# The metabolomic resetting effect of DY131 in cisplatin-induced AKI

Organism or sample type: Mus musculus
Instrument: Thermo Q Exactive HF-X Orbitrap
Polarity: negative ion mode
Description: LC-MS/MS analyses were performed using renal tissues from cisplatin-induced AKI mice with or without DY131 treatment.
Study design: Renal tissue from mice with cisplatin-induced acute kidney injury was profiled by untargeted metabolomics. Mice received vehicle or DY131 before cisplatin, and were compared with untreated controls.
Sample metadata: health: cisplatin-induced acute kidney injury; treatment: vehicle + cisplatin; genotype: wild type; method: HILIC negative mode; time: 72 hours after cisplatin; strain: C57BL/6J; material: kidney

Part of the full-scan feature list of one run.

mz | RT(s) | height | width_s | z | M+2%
191.107 | 6 | 1.9e4 | 8 | - | -
160.039 | 7 | 2.2e4 | 19 | - | -
223.019 | 7 | 1.5e4 | 7 | - | -
282.251 | 12 | 1.7e4 | 11 | - | -
269.248 | 13 | 1.6e4 | 7 | - | -
221.066 | 17 | 3.6e4 | 10 | - | -
211.081 | 17 | 2.0e4 | 12 | - | -
223.019 | 17 | 1.9e4 | 6 | - | -
191.988 | 17 | 1.8e4 | 6 | - | -
83.024 | 18 | 5.8e4 | 9 | - | -
235.181 | 20 | 1.7e4 | 11 | - | -
109.051 | 33 | 2.6e5 | 4 | - | -
734.476 | 33 | 2.0e5 | 5 | - | -
73.028 | 34 | 1.5e5 | 5 | - | -
723.514 | 41 | 2.1e5 | 4 | - | -
824.580 | 41 | 1.8e5 | 4 | - | -
845.609 | 41 | 1.7e5 | 7 | - | -
121.971 | 41 | 1.5e5 | 19 | - | -
159.029 | 42 | 1.7e5 | 4 | - | -
141.964 | 43 | 2.0e5 | 4 | - | -
207.050 | 43 | 1.7e5 | 13 | - | -
377.236 | 43 | 1.2e5 | 4 | - | -
136.942 | 43 | 1.1e5 | 4 | - | -
147.029 | 43 | 8.0e4 | 6 | - | -
295.058 | 44 | 2.5e5 | 5 | - | -
148.972 | 44 | 2.1e5 | 6 | - | -
399.274 | 44 | 1.5e5 | 3 | - | -
319.049 | 44 | 1.4e5 | 6 | - | -
109.941 | 44 | 9.6e4 | 29 | - | -
339.199 | 44 | 6.5e4 | 38 | - | -
105.959 | 44 | 6.0e4 | 5 | - | -
344.153 | 45 | 2.4e5 | 3 | - | -
397.258 | 45 | 2.2e5 | 4 | - | -
451.088 | 45 | 2.2e5 | 8 | 1 | -
482.120 | 45 | 1.9e5 | 6 | - | -
375.220 | 45 | 1.5e5 | 6 | - | -
465.303 | 45 | 1.0e5 | 6 | - | -
450.093 | 45 | 8.4e4 | 5 | - | -
791.487 | 46 | 2.7e5 | 3 | 1 | -
139.937 | 47 | 2.0e5 | 11 | - | -
166.993 | 47 | 1.6e5 | 14 | - | -
126.030 | 47 | 1.1e5 | 9 | - | -
235.936 | 48 | 2.5e5 | 4 | - | -
138.969 | 48 | 1.7e5 | 27 | - | -
155.960 | 48 | 1.3e5 | 12 | - | -
496.246 | 48 | 9.0e4 | 13 | - | -
149.985 | 48 | 6.1e4 | 12 | - | -
83.024 | 49 | 2.6e5 | 14 | - | -
126.935 | 49 | 2.0e5 | 5 | - | -
476.278 | 49 | 1.8e5 | 11 | 1 | -
125.928 | 49 | 1.4e5 | 95 | - | -
195.007 | 49 | 1.1e5 | 5 | - | -
163.017 | 49 | 1.0e5 | 8 | - | -
188.019 | 50 | 2.3e5 | 13 | - | -
111.019 | 50 | 1.7e5 | 5 | - | -
73.028 | 50 | 1.6e5 | 76 | - | -
116.034 | 50 | 1.4e5 | 29 | - | -
152.985 | 50 | 1.3e5 | 5 | - | -
164.985 | 50 | 1.1e5 | 7 | - | -
312.171 | 50 | 6.8e4 | 68 | - | -
870.616 | 50 | 5.0e4 | 9 | - | -
92.024 | 51 | 6.7e4 | 8 | - | -
225.006 | 52 | 1.6e5 | 5 | - | -
481.100 | 52 | 6.1e4 | 5 | - | -
204.050 | 52 | 2.1e5 | 9 | - | -
172.024 | 52 | 2.0e5 | 8 | - | -
142.014 | 52 | 9.5e4 | 8 | - | -
373.295 | 52 | 8.5e4 | 13 | - | -
827.598 | 52 | 6.0e4 | 5 | - | -
240.027 | 52 | 5.6e4 | 5 | - | -
241.011 | 52 | 4.6e4 | 5 | - | -
351.963 | 53 | 2.5e5 | 11 | 1 | -
151.060 | 53 | 1.5e5 | 22 | - | -
347.962 | 53 | 1.3e5 | 10 | - | -
348.964 | 53 | 8.5e4 | 9 | - | -
169.122 | 53 | 8.2e4 | 6 | - | -
185.027 | 53 | 4.6e4 | 7 | - | -
894.620 | 53 | 4.2e4 | 6 | - | -
146.023 | 54 | 2.4e5 | 20 | - | -
349.962 | 54 | 1.9e5 | 11 | - | -
84.008 | 54 | 6.8e4 | 18 | - | -
233.154 | 54 | 4.3e4 | 6 | - | -
175.024 | 55 | 2.6e5 | 21 | - | -
156.990 | 55 | 1.1e5 | 42 | - | -
179.037 | 55 | 1.1e5 | 36 | - | -
156.029 | 55 | 1.0e5 | 7 | - | -
736.521 | 55 | 9.5e4 | 4 | - | -
423.238 | 55 | 5.5e4 | 5 | - | -
202.017 | 56 | 1.3e5 | 6 | - | -
350.965 | 56 | 8.7e4 | 16 | - | -
167.001 | 57 | 2.4e5 | 4 | - | -
211.046 | 57 | 1.7e5 | 5 | - | -
419.256 | 57 | 1.5e5 | 4 | - | -
384.257 | 57 | 8.2e4 | 7 | - | -
737.476 | 57 | 6.8e4 | 7 | - | -
391.225 | 58 | 2.1e5 | 4 | - | -
236.105 | 60 | 2.6e5 | 5 | - | -
226.986 | 60 | 1.7e5 | 15 | - | -
163.039 | 60 | 1.5e5 | 11 | - | -
282.988 | 60 | 1.2e5 | 4 | - | -
